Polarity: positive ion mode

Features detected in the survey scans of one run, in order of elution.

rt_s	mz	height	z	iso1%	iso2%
716	140.961	7.2e0	-	-	-
716	158.966	2.8e1	-	-	-
716	467.370	1.6e1	-	-	-
716	156.997	1.0e1	-	-	-
717	178.988	6.1e0	-	-	-
717	100.959	6.1e0	-	-	-
717	291.266	2.8e1	-	-	-
717	468.383	2.0e1	-	-	-
717	507.275	1.4e1	-	-	-
717	337.289	9.1e0	-	-	-
718	139.996	3.9e1	-	-	-
718	424.368	3.3e1	-	-	-
718	115.970	3.3e1	-	-	-
718	336.295	2.7e1	-	-	-
718	161.977	4.7e0	-	-	-
718	274.858	4.1e0	-	-	-
718	149.953	1.2e1	-	-	-
718	130.015	5.1e0	-	-	-
718	580.304	5.1e0	-	-	-
719	143.965	3.1e1	-	-	-
719	112.522	2.6e1	-	-	-
719	137.971	1.1e1	-	-	-
719	433.247	1.6e1	-	-	-
719	185.999	1.3e1	-	-	-
719	153.996	7.1e0	-	-	-
720	128.960	2.2e1	-	-	-
720	111.982	1.5e1	-	-	-
720	529.424	1.1e1	-	-	-
720	143.003	1.0e1	-	-	-
720	102.131	8.1e0	-	-	-
720	125.973	9.1e0	-	-	-
720	101.011	5.1e0	-	-	-
720	555.422	5.1e0	-	-	-
721	165.991	9.7e0	-	-	-
721	245.879	5.1e0	-	-	-
721	542.440	1.0e1	-	-	-
721	397.332	6.1e0	-	-	-
722	380.339	4.4e1	-	-	-
722	121.125	4.1e0	-	-	-
722	379.318	4.4e1	-	-	-
722	155.978	5.1e0	-	-	-
723	440.378	3.4e1	-	-	-
723	579.306	1.9e1	-	-	-
723	107.077	5.1e0	-	-	-
723	109.027	4.1e0	-	-	-
723	153.969	1.0e1	-	-	-
724	438.380	8.1e0	-	-	-
725	143.967	4.1e1	-	-	-
725	396.349	2.7e1	-	-	-
725	381.344	1.2e1	-	-	-
725	185.990	8.0e0	-	-	-
725	100.961	6.1e0	-	-	-
725	322.302	9.1e0	-	-	-
726	100.016	1.4e1	-	-	-
726	145.965	1.1e1	-	-	-
726	532.376	5.1e0	-	-	-
726	454.385	2.5e1	-	-	-
726	128.954	1.4e1	-	-	-
726	114.019	6.1e0	-	-	-
726	101.021	4.1e0	-	-	-
727	367.343	9.5e0	-	-	-
727	415.307	2.6e1	-	-	-
727	153.964	8.9e0	-	-	-
728	100.961	6.1e0	-	-	-
728	158.970	3.0e1	-	-	-
728	241.892	2.6e1	-	-	-
728	349.305	2.1e1	-	-	-
729	424.378	3.1e1	-	-	-
729	598.317	7.1e0	-	-	-
729	115.966	2.1e1	-	-	-
729	313.245	1.9e1	-	-	-
729	358.273	1.0e1	-	-	-
729	532.386	7.1e0	-	-	-
729	434.227	4.1e0	-	-	-
730	143.969	2.9e1	-	-	-
730	154.973	1.2e1	-	-	-
730	340.381	1.0e1	-	-	-
730	102.032	5.1e0	-	-	-
730	440.366	3.8e1	-	-	-
730	113.967	3.7e1	-	-	-
730	144.980	9.1e0	-	-	-
731	410.365	3.0e1	-	-	-
731	158.008	7.5e0	-	-	-
731	130.972	1.0e1	-	-	-
731	488.363	8.1e0	-	-	-
731	111.977	7.6e0	-	-	-
732	110.022	3.7e1	-	-	-
732	445.326	2.5e1	-	-	-
732	100.015	1.6e1	-	-	-
732	102.097	1.3e1	-	-	-
732	140.963	1.2e1	-	-	-
732	163.996	6.1e0	-	-	-
732	101.511	1.0e1	-	-	-
732	439.423	4.1e0	-	-	-
733	158.970	2.8e1	-	-	-
734	371.285	2.6e1	-	-	-
734	458.343	4.1e0	-	-	-
736	165.993	2.1e1	-	-	-
736	415.317	1.9e1	-	-	-
736	128.959	1.5e1	-	-	-
736	124.965	5.1e0	-	-	-
737	113.024	1.8e1	-	-	-
737	137.974	1.3e1	-	-	-
737	241.896	2.1e1	-	-	-
737	195.997	8.1e0	-	-	-
738	111.524	3.6e1	-	-	-
738	165.988	1.3e1	-	-	-
738	337.287	8.1e0	-	-	-
738	124.971	6.3e0	-	-	-
738	102.132	6.1e0	-	-	-
738	493.328	5.1e0	-	-	-
739	130.966	1.0e1	-	-	-
739	126.973	8.1e0	-	-	-
739	108.967	4.1e0	-	-	-
739	113.968	4.2e1	-	-	-
739	241.892	1.7e1	-	-	-
739	114.021	8.1e0	-	-	-
740	497.351	2.7e1	-	-	-
740	313.921	8.1e0	-	-	-
740	158.009	7.1e0	-	-	-
740	141.000	2.8e1	-	-	-
740	102.138	5.1e0	-	-	-
741	143.965	3.7e1	-	-	-
742	112.968	5.1e0	-	-	-
742	335.268	2.0e1	-	-	-
742	165.992	1.5e1	-	-	-
743	145.965	2.1e1	-	-	-
743	125.971	1.9e1	-	-	-
743	143.001	1.2e1	-	-	-
743	468.379	4.1e0	-	-	-
743	282.912	6.1e0	-	-	-
744	158.972	3.4e1	-	-	-
744	113.022	1.8e1	-	-	-
744	114.019	8.1e0	-	-	-
745	141.001	2.5e1	-	-	-
745	128.956	1.7e1	-	-	-
745	146.988	5.9e0	-	-	-
745	102.514	5.1e0	-	-	-
745	107.083	4.1e0	-	-	-
746	140.962	1.2e1	-	-	-
746	245.887	1.1e1	-	-	-
746	117.963	9.2e0	-	-	-
746	101.513	8.1e0	-	-	-
746	124.964	7.1e0	-	-	-
746	182.972	3.3e1	-	-	-
747	241.892	1.8e1	-	-	-
747	223.993	1.7e1	-	-	-
747	113.515	6.1e0	-	-	-
748	102.092	1.1e1	-	-	-
748	178.982	5.1e0	-	-	-
748	137.967	1.1e1	-	-	-
748	102.131	6.1e0	-	-	-
748	108.975	6.1e0	-	-	-
749	113.973	3.3e1	-	-	-
749	112.522	2.6e1	-	-	-
749	301.149	1.2e1	-	-	-
750	101.075	1.4e1	-	-	-
751	473.377	9.1e0	-	-	-
751	715.210	4.1e0	-	-	-
751	100.015	1.5e1	-	-	-
751	201.018	1.3e1	-	-	-
751	161.986	5.1e0	-	-	-
751	127.971	5.1e0	-	-	-
751	101.973	5.1e0	-	-	-
752	125.968	1.0e1	-	-	-
752	102.518	5.1e0	-	-	-
752	149.983	4.5e0	-	-	-
752	182.982	3.7e1	-	-	-
752	149.031	2.9e1	-	-	-
752	117.967	1.8e1	-	-	-
752	341.372	8.1e0	-	-	-
752	108.024	7.1e0	-	-	-
752	160.985	5.1e0	-	-	-
752	262.898	4.1e0	-	-	-
753	145.959	1.4e1	-	-	-
753	153.966	7.1e0	-	-	-
754	102.131	7.5e0	-	-	-
754	124.959	7.1e0	-	-	-
755	301.155	1.3e1	-	-	-
755	102.100	7.1e0	-	-	-
755	111.526	3.9e1	-	-	-
755	156.997	1.2e1	-	-	-
755	480.317	8.1e0	-	-	-
755	407.334	6.1e0	-	-	-
755	161.976	5.1e0	-	-	-
756	140.956	9.7e0	-	-	-
756	113.971	2.9e1	-	-	-
756	158.968	2.6e1	-	-	-
756	142.994	1.5e1	-	-	-
756	201.012	1.3e1	-	-	-
757	154.989	2.6e1	-	-	-
757	165.992	1.8e1	-	-	-
757	556.446	7.9e0	-	-	-
757	155.975	5.1e0	-	-	-
758	282.921	8.1e0	-	-	-
758	523.383	1.2e1	-	-	-
758	101.510	9.8e0	-	-	-
759	112.524	2.2e1	-	-	-
760	241.891	2.6e1	-	-	-
760	101.074	1.4e1	-	-	-
